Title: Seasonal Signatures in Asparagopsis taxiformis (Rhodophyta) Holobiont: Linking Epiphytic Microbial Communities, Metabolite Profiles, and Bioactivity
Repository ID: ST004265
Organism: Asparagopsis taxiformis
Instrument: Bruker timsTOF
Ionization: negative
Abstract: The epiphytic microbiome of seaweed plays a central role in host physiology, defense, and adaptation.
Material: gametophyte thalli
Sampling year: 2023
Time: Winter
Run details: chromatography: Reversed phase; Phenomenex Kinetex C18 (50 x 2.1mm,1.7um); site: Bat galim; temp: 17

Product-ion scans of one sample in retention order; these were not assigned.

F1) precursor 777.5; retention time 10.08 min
Very strong, above 50% of base peak: 249.2 | Strong, 15-50%: 251.2; 250.2; 247.2 | Medium, 4-15%: 718.5; 487.3; 485.3; 483.3; 253.1; 252.2; 248.2; 235.1 | Weak, below 4%: 717.5; 486.3

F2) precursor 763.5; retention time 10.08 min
Very strong, above 50% of base peak: 251.2; 249.2; 247.2 | Strong, 15-50%: 487.3; 485.3; 329.3; 161.1 | Medium, 4-15%: 486.3; 253.1; 250.2; 250.2; 248.2; 235.1; 161.1

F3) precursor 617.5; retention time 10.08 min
Very strong, above 50% of base peak: 601.5; 531.4; 363.2; 309.3 | Strong, 15-50%: 617.5; 602.5; 532.4; 532.4; 364.2; 310.3; 284.3 | Medium, 4-15%: 617.5; 303.2; 283.3

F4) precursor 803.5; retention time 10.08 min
Very strong, above 50% of base peak: 803.4 | Strong, 15-50%: 275.2; 239.1; 166.0; 126.9; 113.0

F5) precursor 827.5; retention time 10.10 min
Very strong, above 50% of base peak: 301.2; 247.2 | Strong, 15-50%: 302.2 | Medium, 4-15%: 537.3; 483.3; 248.2 | Weak, below 4%: 538.3; 253.1; 235.1

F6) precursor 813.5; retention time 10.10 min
Very strong, above 50% of base peak: 301.2; 247.2 | Strong, 15-50%: 302.2 | Medium, 4-15%: 813.5; 538.3; 537.3; 483.3; 253.1; 248.2 | Weak, below 4%: 767.5

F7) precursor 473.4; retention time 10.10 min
Very strong, above 50% of base peak: 473.4 | Strong, 15-50%: 309.3

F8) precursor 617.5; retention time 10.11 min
Very strong, above 50% of base peak: 601.5; 531.4; 363.2 | Strong, 15-50%: 617.5; 602.5; 533.4; 365.2; 364.2; 284.3 | Medium, 4-15%: 603.5; 532.4; 283.3

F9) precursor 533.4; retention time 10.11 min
Very strong, above 50% of base peak: 473.4 | Strong, 15-50%: 474.4 | Medium, 4-15%: 533.4; 489.3; 475.4; 126.9 | Weak, below 4%: 472.9; 457.4

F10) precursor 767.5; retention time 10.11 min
Very strong, above 50% of base peak: 301.2; 247.2 | Strong, 15-50%: 126.9 | Medium, 4-15%: 765.5; 537.3; 487.3; 483.3; 309.3; 302.2; 250.2; 249.2; 248.2; 247.1

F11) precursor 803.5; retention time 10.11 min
Very strong, above 50% of base peak: 803.5 | Strong, 15-50%: 519.2; 301.2; 247.2; 239.1; 235.1; 167.1; 165.0; 126.9

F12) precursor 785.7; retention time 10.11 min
Very strong, above 50% of base peak: 309.3 | Strong, 15-50%: 785.7; 531.4; 310.3; 213.2; 126.9 | Medium, 4-15%: 785.9; 533.4; 309.3

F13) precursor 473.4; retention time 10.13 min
Very strong, above 50% of base peak: 473.4

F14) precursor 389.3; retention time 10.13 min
Very strong, above 50% of base peak: 329.3

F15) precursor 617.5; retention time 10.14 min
Very strong, above 50% of base peak: 601.5; 531.4; 363.2 | Strong, 15-50%: 617.5; 617.4; 617.4; 602.5; 597.7; 532.4; 365.2; 364.2; 304.3; 285.3; 283.3

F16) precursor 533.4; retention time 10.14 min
Very strong, above 50% of base peak: 473.4 | Strong, 15-50%: 474.4 | Medium, 4-15%: 533.3; 475.4; 126.9 | Weak, below 4%: 475.4; 331.3; 247.2

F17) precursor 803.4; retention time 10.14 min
Very strong, above 50% of base peak: 803.5; 247.2; 126.9 | Strong, 15-50%: 301.2; 275.2; 249.2; 235.2

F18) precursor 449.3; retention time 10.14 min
Very strong, above 50% of base peak: 433.3; 364.2; 363.2 | Strong, 15-50%: 434.3; 405.3; 365.2

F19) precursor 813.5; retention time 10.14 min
Very strong, above 50% of base peak: 301.2; 247.2 | Strong, 15-50%: 302.2 | Medium, 4-15%: 813.5; 538.3; 537.3; 253.1; 248.2; 235.1 | Weak, below 4%: 767.5; 483.3; 275.2; 235.2; 126.9

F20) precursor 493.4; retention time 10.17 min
Very strong, above 50% of base peak: 433.3; 363.2 | Strong, 15-50%: 435.3; 336.2

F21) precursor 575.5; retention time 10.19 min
Very strong, above 50% of base peak: 575.5; 575.4 | Strong, 15-50%: 529.4; 528.4; 241.2

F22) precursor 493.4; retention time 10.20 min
Very strong, above 50% of base peak: 433.3; 363.2

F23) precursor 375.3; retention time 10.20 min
Very strong, above 50% of base peak: 299.0

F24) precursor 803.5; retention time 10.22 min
Very strong, above 50% of base peak: 275.2; 249.2 | Strong, 15-50%: 276.2; 250.2 | Medium, 4-15%: 803.4; 511.3; 486.3; 485.3; 301.2; 277.2; 253.1; 247.2; 235.1; 126.9

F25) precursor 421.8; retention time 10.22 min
Very strong, above 50% of base peak: 214.7

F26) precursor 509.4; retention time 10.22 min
Very strong, above 50% of base peak: 255.2; 126.9

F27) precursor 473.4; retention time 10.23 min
Very strong, above 50% of base peak: 473.4 | Strong, 15-50%: 219.1

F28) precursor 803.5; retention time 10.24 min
Very strong, above 50% of base peak: 275.2; 249.2 | Strong, 15-50%: 485.3; 276.2; 250.2 | Medium, 4-15%: 743.5; 512.3; 511.3; 486.3; 277.2; 250.2; 247.2; 235.1; 126.9

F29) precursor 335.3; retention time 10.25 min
Very strong, above 50% of base peak: 335.3

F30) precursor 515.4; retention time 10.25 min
Very strong, above 50% of base peak: 515.4 | Medium, 4-15%: 255.2
